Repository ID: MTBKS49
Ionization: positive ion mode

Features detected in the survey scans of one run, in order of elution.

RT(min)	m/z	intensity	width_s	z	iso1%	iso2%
2.86	191.018	1.3e2	2	-	-	-
2.86	314.175	1.0e2	3	-	-	-
2.89	100.010	6.6e1	48	-	-	-
2.89	543.109	4.2e1	3	-	-	-
2.90	147.932	4.6e1	10	-	-	-
2.90	133.974	4.3e1	20	-	-	-
2.91	289.989	1.4e2	3	-	-	-
2.91	157.973	1.0e2	4	-	-	-
2.91	284.988	8.2e1	4	-	-	-
2.91	439.010	6.6e1	3	-	-	-
2.91	130.063	6.5e1	3	-	-	-
2.91	350.978	5.0e1	3	-	-	-
2.92	285.984	1.1e2	4	-	-	-
2.92	434.009	7.8e1	2	-	-	-
2.92	244.972	7.4e1	4	-	-	-
2.92	213.035	6.7e1	3	-	-	-
2.92	159.968	5.6e1	4	-	-	-
2.96	182.958	5.5e1	5	-	-	-
3.00	487.111	7.8e1	3	-	-	-
3.00	744.113	6.1e1	2	-	-	-
3.01	316.940	6.8e1	5	-	-	-
3.01	714.935	6.2e1	6	-	-	-
3.01	623.862	4.4e1	8	-	-	-
3.02	1242.129	6.1e1	4	-	-	-
3.02	145.046	4.9e1	4	-	-	-
3.03	1375.994	7.9e1	5	-	-	-
3.03	449.967	7.1e1	3	-	-	-
3.03	903.023	5.6e1	3	-	-	-
3.04	769.963	1.8e2	5	1	32	77
3.04	474.965	1.7e2	5	-	-	-
3.04	616.078	1.6e2	3	-	-	-
3.04	509.944	1.5e2	4	-	-	-
3.04	1093.050	1.5e2	4	1	30	52
3.04	1240.123	1.0e2	4	-	-	-
3.04	511.942	9.4e1	3	-	-	-
3.04	1052.909	8.6e1	4	1	37	91
3.04	196.045	7.8e1	4	-	-	-
3.04	451.969	7.4e1	7	-	-	-
3.04	358.090	6.4e1	4	-	-	-
3.04	767.965	6.0e1	3	-	-	-
3.04	654.020	5.6e1	4	-	-	-
3.04	448.973	5.4e1	6	-	-	-
3.04	607.909	5.3e1	4	-	-	-
3.04	657.021	5.0e1	4	-	-	-
3.04	507.947	4.9e1	4	-	-	-
3.04	638.032	4.9e1	4	-	-	-
3.04	1244.105	4.8e1	3	-	-	-
3.04	453.971	4.4e1	4	-	-	-
3.04	392.143	1.3e2	5	-	-	-
3.04	1377.990	1.1e2	5	1	79	59
3.04	396.016	7.6e1	5	-	-	-
3.04	821.066	7.4e1	4	-	-	-
3.04	196.042	6.6e1	5	-	-	-
3.04	654.005	5.3e1	5	-	-	-
3.04	739.110	5.1e1	4	-	-	-
3.04	146.062	5.0e1	6	-	-	-
3.04	412.001	4.8e1	4	-	-	-
3.04	128.050	4.5e1	5	-	-	-
3.05	516.973	8.2e1	5	-	-	-
3.05	400.011	7.9e1	4	-	-	-
3.05	690.018	7.4e1	4	-	-	-
3.05	470.968	6.3e1	6	-	-	-
3.05	483.963	6.2e1	7	-	-	-
3.05	921.009	5.7e1	5	-	-	-
3.05	1056.912	5.1e1	4	-	-	-
3.05	926.976	4.7e1	4	2	67	-
3.05	444.017	4.5e1	5	-	-	-
3.06	398.017	1.5e2	5	-	-	-
3.06	450.971	4.8e1	7	-	-	-
3.07	330.209	9.0e1	3	-	-	-
3.08	800.114	1.9e2	3	1	37	-
3.08	806.109	1.4e2	3	-	-	-
3.08	640.037	1.0e2	3	-	-	-
3.08	347.121	8.9e1	4	-	-	-
3.08	705.209	8.3e1	2	-	-	-
3.08	758.121	7.2e1	2	-	-	-
3.08	145.049	4.7e1	4	-	-	-
3.09	381.064	1.5e2	3	-	-	-
3.09	383.059	7.8e1	3	-	-	-
3.10	186.952	7.1e1	4	-	-	-
3.10	147.933	5.0e1	3	-	-	-
3.11	495.967	5.0e1	6	-	-	-
3.11	766.048	4.6e1	3	-	-	-
3.12	388.996	8.9e1	3	-	-	-
3.12	764.043	7.7e1	3	-	-	-
3.13	425.041	9.1e1	4	-	-	-
3.13	485.140	6.5e1	3	-	-	-
3.13	382.015	5.1e1	3	-	-	-
3.13	297.079	4.9e1	38	-	-	-
3.14	154.024	7.3e1	3	-	-	-
3.14	339.981	6.3e1	4	-	-	-
3.14	190.082	4.6e1	3	-	-	-
3.14	114.962	4.6e1	5	-	-	-
3.15	287.999	4.7e1	3	-	-	-
3.15	191.030	6.3e1	3	-	-	-
3.17	113.963	1.2e2	14	-	-	-
3.18	307.164	1.2e2	4	-	-	-
3.18	114.960	4.8e1	11	-	-	-
3.18	380.835	4.2e1	15	-	-	-
3.19	178.988	4.2e1	14	-	-	-
3.20	141.958	1.3e2	13	-	-	-
3.20	333.136	1.1e2	3	-	-	-
3.20	140.992	9.4e1	13	-	-	-
3.20	154.965	8.1e1	14	-	-	-
3.20	101.965	7.9e1	13	-	-	-
3.20	117.959	1.5e2	14	-	-	-
3.20	138.977	9.4e1	14	-	-	-
3.21	111.016	6.4e1	14	-	-	-
3.22	101.007	4.5e1	14	-	-	-
3.22	130.964	4.5e1	14	-	-	-
3.23	125.963	6.7e1	13	-	-	-
3.23	137.963	6.1e1	13	-	-	-
3.23	128.950	5.8e1	13	-	-	-
3.23	101.506	5.3e1	13	-	-	-
3.24	158.959	1.6e2	15	-	-	-
3.24	140.951	8.2e1	13	-	-	-
3.24	149.934	5.7e1	6	-	-	-
3.24	182.962	5.6e1	12	-	-	-
3.24	142.988	5.3e1	13	-	-	-
3.25	139.986	8.6e1	12	-	-	-
3.25	100.010	6.8e1	14	-	-	-
3.26	184.983	1.8e2	13	-	-	-
3.26	145.953	1.2e2	13	1	16	-
3.26	147.935	7.3e1	6	-	-	-
3.26	182.960	5.7e1	6	-	-	-
3.26	176.965	5.1e1	5	-	-	-
3.27	339.053	8.0e1	3	-	-	-
3.27	114.956	4.3e1	4	-	-	-
3.27	236.987	4.3e1	4	-	-	-
3.30	235.539	6.1e1	3	-	-	-
3.30	1167.034	5.3e1	3	-	-	-
3.30	114.087	5.2e1	4	-	-	-
3.30	236.093	5.0e1	2	-	-	-
3.30	547.023	4.4e1	4	-	-	-
3.31	801.130	1.9e2	3	-	-	-
3.31	1040.131	1.6e2	3	-	-	-
3.31	310.019	1.6e2	5	-	-	-
3.31	803.125	1.2e2	3	-	-	-
3.31	1048.137	9.0e1	2	1	65	-
3.31	800.128	8.8e1	3	-	-	-
3.31	1594.175	8.4e1	3	-	-	-
3.31	396.145	8.1e1	3	-	-	-
3.31	749.145	6.3e1	4	-	-	-
3.31	452.113	5.8e1	3	-	-	-
3.31	375.979	5.6e1	4	-	-	-
3.31	1171.024	5.4e1	5	-	-	-
3.31	543.027	5.1e1	4	-	-	-
3.31	795.076	5.1e1	2	-	-	-
3.31	962.176	4.7e1	2	-	-	-
3.32	554.023	1.3e2	6	1	41	-
3.32	721.171	1.3e2	3	-	-	-
3.32	559.119	1.2e2	3	-	-	-
3.32	136.110	8.6e1	3	-	-	-
3.32	376.984	8.0e1	4	-	-	-
3.32	723.166	8.0e1	3	1	34	-
3.32	714.080	7.8e1	4	-	-	-
3.32	373.981	7.6e1	4	-	-	-
3.32	381.983	7.0e1	4	-	-	-
3.32	378.982	6.9e1	3	-	-	-
3.32	802.124	6.5e1	3	-	-	-
3.32	1493.210	6.2e1	3	-	-	-
3.32	532.058	5.8e1	5	-	-	-
3.32	827.305	5.6e1	2	-	-	-
3.32	748.152	5.1e1	3	-	-	-
3.32	775.119	4.7e1	2	-	-	-
3.32	190.047	4.3e1	5	-	-	-
3.32	138.126	1.6e2	4	-	-	-
3.32	379.982	1.3e2	5	-	-	-
3.32	472.072	1.3e2	5	-	-	-
3.32	712.082	1.1e2	5	-	-	-
3.32	436.136	9.0e1	4	-	-	-
3.32	1491.191	7.5e1	3	-	-	-
3.32	589.035	7.5e1	5	-	-	-
3.32	543.212	6.9e1	3	-	-	-
3.32	920.122	5.8e1	4	-	-	-
3.32	514.069	5.3e1	3	-	-	-
3.33	623.170	1.3e2	4	1	42	-
3.33	918.132	9.2e1	4	-	-	-
3.33	516.078	8.8e1	3	-	-	-
3.33	922.123	4.7e1	3	-	-	-
3.34	259.119	1.2e2	2	-	-	-
3.34	498.164	7.2e1	2	-	-	-
3.34	667.029	5.4e1	3	-	-	-
3.35	502.979	1.0e2	4	1	39	-
3.35	422.017	7.6e1	4	-	-	-
3.35	239.047	5.0e1	4	-	-	-
3.35	351.093	5.0e1	4	-	-	-
3.35	352.078	5.0e1	4	-	-	-
3.36	508.975	9.3e1	5	-	-	-
3.39	186.979	6.3e1	4	-	-	-
3.39	147.932	4.3e1	8	-	-	-
3.41	120.044	5.0e1	3	-	-	-
3.42	125.963	6.4e1	43	-	-	-
3.42	128.950	5.8e1	52	-	-	-
3.44	184.982	1.6e2	40	-	-	-
3.45	130.965	5.2e1	23	-	-	-
3.46	141.957	1.1e2	20	-	-	-
3.46	145.953	1.1e2	51	1	9	-
3.46	140.951	7.9e1	8	-	-	-
3.47	113.963	1.1e2	88	-	-	-
3.47	139.986	6.2e1	7	-	-	-
3.47	133.974	4.4e1	12	-	-	-
3.49	757.212	1.1e2	3	-	-	-
3.52	158.959	1.6e2	88	-	-	-
3.52	140.992	9.9e1	32	-	-	-
3.52	154.965	8.3e1	72	-	-	-
3.52	182.963	6.3e1	10	-	-	-
3.53	147.935	6.5e1	5	-	-	-
3.53	139.985	7.8e1	14	-	-	-
3.53	611.154	6.6e1	5	-	-	-
3.54	142.988	5.0e1	13	-	-	-
3.55	130.158	9.2e1	3	-	-	-
3.56	757.202	5.1e1	3	-	-	-
3.57	186.966	1.3e2	7	-	-	-
3.57	178.989	4.7e1	8	-	-	-
3.58	182.960	5.9e1	27	-	-	-
3.61	137.963	6.0e1	23	-	-	-
3.62	101.965	8.0e1	30	-	-	-
3.64	178.990	4.8e1	5	-	-	-
3.66	114.959	5.4e1	28	-	-	-
3.67	831.124	5.6e1	3	-	-	-
3.68	887.273	1.8e2	3	1	33	-
3.68	779.173	1.8e2	4	-	-	-
3.68	794.128	1.8e2	3	-	-	-
3.68	768.166	1.1e2	2	2	65	-
3.68	422.135	8.9e1	4	-	-	-
3.68	801.127	8.6e1	4	-	-	-
3.68	1232.225	8.4e1	2	-	-	-
3.68	579.160	6.9e1	3	-	-	-
3.68	869.096	6.6e1	4	1	65	-
3.68	1226.238	6.3e1	3	1	109	-
3.68	867.097	6.2e1	4	-	-	-
3.68	571.076	4.6e1	3	-	-	-
3.68	863.083	4.5e1	3	-	-	-
3.68	868.087	4.3e1	3	-	-	-
3.69	795.126	1.6e2	4	1	58	-
3.69	648.069	1.1e2	4	-	-	-
3.69	287.047	8.2e1	3	-	-	-
3.69	833.102	6.8e1	4	-	-	-
3.69	835.137	6.0e1	3	-	-	-
3.69	198.109	5.8e1	3	-	-	-
3.69	650.087	5.1e1	4	-	-	-
3.69	866.089	5.0e1	4	-	-	-
3.69	795.614	4.4e1	3	-	-	-
3.73	493.983	1.1e2	3	1	20	-
3.73	507.982	6.3e1	4	-	-	-
3.73	194.062	5.3e1	3	-	-	-
3.74	479.984	1.6e2	3	1	25	58
3.74	423.113	6.0e1	3	-	-	-
3.75	157.006	1.1e2	3	-	-	-
3.75	186.954	6.8e1	7	-	-	-
3.76	388.244	1.0e2	3	-	-	-
3.76	147.935	7.2e1	6	-	-	-
3.77	409.104	5.8e1	3	-	-	-
3.77	176.965	4.7e1	3	-	-	-
3.77	177.052	4.5e1	35	-	-	-
3.77	208.067	4.2e1	4	-	-	-
3.78	225.070	6.0e1	4	-	-	-
3.78	130.966	5.2e1	5	-	-	-
3.80	141.956	1.1e2	10	-	-	-
3.80	140.950	9.3e1	32	-	-	-
3.81	263.537	9.7e1	3	-	-	-
3.81	484.138	4.6e1	2	-	-	-
3.81	526.072	4.8e1	3	-	-	-
3.82	147.931	5.4e1	7	-	-	-
3.82	297.081	4.3e1	8	-	-	-
3.83	117.959	1.6e2	88	-	-	-
3.83	328.025	1.1e2	3	-	-	-
3.83	133.974	5.2e1	17	-	-	-
3.83	178.987	4.9e1	14	-	-	-
3.86	532.990	1.9e2	3	-	-	-
3.86	334.010	1.6e2	3	1	25	53
3.86	431.107	1.1e2	3	-	-	-
3.86	382.091	9.7e1	3	-	-	-
3.86	320.144	9.3e1	3	-	-	-
3.86	269.055	7.8e1	3	-	-	-
3.86	398.105	7.1e1	3	-	-	-
3.86	380.098	6.4e1	2	-	-	-
3.86	239.061	4.7e1	3	-	-	-
3.87	538.984	1.4e2	5	-	-	-
3.87	415.110	7.2e1	4	-	-	-
3.87	383.107	5.6e1	3	-	-	-
3.87	186.076	4.8e1	3	-	-	-
3.87	185.070	4.6e1	3	-	-	-
3.88	381.103	5.0e1	3	-	-	-
3.91	207.061	1.2e2	4	-	-	-
3.92	147.935	6.2e1	6	-	-	-
3.92	530.206	6.0e1	4	-	-	-
3.92	742.217	5.0e1	4	-	-	-
3.92	611.149	1.5e2	4	1	40	-
3.92	142.988	4.3e1	16	-	-	-
3.94	177.052	5.3e1	3	-	-	-
3.94	491.122	5.3e1	2	-	-	-
3.95	409.175	1.2e2	2	-	-	-
3.95	489.117	9.5e1	3	-	-	-
3.95	440.105	8.7e1	3	-	-	-
3.95	176.967	8.2e1	4	-	-	-
3.95	425.148	6.8e1	2	-	-	-
3.95	189.124	6.3e1	2	-	-	-
3.95	236.986	6.0e1	4	-	-	-
3.95	441.109	5.3e1	4	-	-	-
3.96	176.966	7.5e1	6	-	-	-
3.97	432.269	1.1e2	3	-	-	-
3.97	843.317	6.1e1	3	-	-	-
4.01	182.960	5.6e1	12	-	-	-
4.01	178.988	5.4e1	10	-	-	-
4.02	137.963	6.6e1	27	-	-	-
4.03	186.967	1.2e2	10	-	-	-
4.03	140.951	9.6e1	15	-	-	-
4.05	757.207	1.6e2	3	-	-	-
4.05	510.174	7.2e1	4	-	-	-
4.06	114.957	5.3e1	5	-	-	-
4.08	251.087	5.9e1	2	-	-	-
4.09	303.136	1.6e2	3	-	-	-
4.09	383.078	1.0e2	3	-	-	-
4.09	169.037	9.1e1	3	-	-	-
4.09	334.068	6.8e1	4	-	-	-
4.10	337.071	1.8e2	3	1	12	-
4.10	218.098	1.8e2	3	-	-	-
4.10	556.165	9.3e1	2	-	-	-
4.10	156.988	5.8e1	4	-	-	-
4.11	200.087	7.9e1	2	-	-	-
4.11	319.113	6.3e1	3	-	-	-
4.11	207.059	5.2e1	5	-	-	-
4.12	354.111	9.0e1	3	-	-	-
4.12	600.078	6.2e1	3	-	-	-
4.13	1035.094	8.9e1	3	-	-	-
4.13	661.133	4.7e1	2	-	-	-
4.14	382.016	1.8e2	4	-	-	-
4.14	233.967	1.0e2	4	-	-	-
4.14	422.005	9.1e1	4	-	-	-
4.14	340.990	9.0e1	3	-	-	-
4.14	421.002	8.8e1	4	-	-	-
4.14	161.020	8.6e1	4	-	-	-
4.14	378.016	7.5e1	3	-	-	-
4.14	708.040	7.0e1	2	-	-	-
4.14	1033.089	6.5e1	2	-	-	-
4.14	463.014	5.4e1	3	-	-	-
4.14	325.048	1.9e2	4	-	-	-
4.14	164.017	1.8e2	3	-	-	-
4.14	326.055	1.7e2	4	-	-	-
4.14	105.035	9.2e1	3	-	-	-
4.14	426.009	8.7e1	4	-	-	-
4.14	545.994	7.1e1	3	-	-	-
4.16	186.965	1.2e2	6	-	-	-
4.16	476.300	8.1e1	3	-	-	-
4.19	237.183	1.8e2	4	-	-	-
4.19	235.965	1.1e2	3	-	-	-
4.19	160.074	4.4e1	4	-	-	-
4.19	699.082	1.2e2	4	-	-	-
4.19	287.049	7.5e1	4	-	-	-
4.19	384.984	5.4e1	4	-	-	-
4.19	530.050	4.6e1	3	-	-	-
4.20	697.083	1.8e2	4	-	-	-
4.20	489.024	1.5e2	4	-	-	-
4.20	648.072	1.4e2	4	1	53	-
4.20	491.019	7.4e1	4	-	-	-
4.20	1243.225	7.1e1	2	-	-	-
4.20	1056.171	5.6e1	3	-	-	-
4.20	505.023	4.8e1	4	-	-	-
4.21	617.141	1.8e2	4	1	32	-
4.21	287.054	1.1e2	4	-	-	-
4.21	487.091	1.1e2	4	-	-	-
4.21	811.147	1.0e2	3	-	-	-
4.21	418.052	9.4e1	3	-	-	-
4.21	361.087	9.0e1	3	-	-	-
4.21	707.096	8.7e1	4	-	-	-
4.21	460.015	6.7e1	4	-	-	-
4.21	488.087	6.1e1	2	-	-	-
4.21	322.985	6.0e1	5	-	-	-
4.21	694.171	5.9e1	4	-	-	-
4.21	190.022	5.9e1	4	-	-	-
4.21	633.112	5.9e1	4	-	-	-
4.21	413.070	5.8e1	4	-	-	-
4.21	501.043	4.3e1	3	-	-	-
4.22	381.042	1.4e2	4	-	-	-
4.22	231.044	1.3e2	3	-	-	-
4.22	345.110	1.3e2	4	-	-	-
4.22	127.037	1.2e2	3	-	-	-
4.22	304.979	7.0e1	3	-	-	-
4.22	376.041	6.9e1	3	-	-	-
4.22	813.133	6.0e1	4	-	-	-
4.22	382.038	5.5e1	3	-	-	-
4.22	1083.177	5.2e1	3	1	77	-
4.22	210.537	4.4e1	3	-	-	-
4.23	417.059	6.7e1	5	-	-	-
4.25	449.096	1.2e2	5	-	-	-
4.25	186.979	6.4e1	4	-	-	-
4.26	184.983	1.5e2	47	-	-	-
4.26	251.086	1.1e2	2	-	-	-
4.26	441.021	5.9e1	3	-	-	-
4.28	443.289	1.9e2	3	-	-	-
4.31	741.219	1.4e2	5	1	45	-
4.31	489.117	1.0e2	4	1	27	-
4.31	139.986	6.6e1	8	-	-	-
4.31	369.178	4.8e1	3	-	-	-
4.32	741.212	1.2e2	6	1	56	-
4.32	409.175	7.0e1	3	-	-	-
4.32	189.125	6.6e1	3	-	-	-
4.33	520.324	7.6e1	3	-	-	-
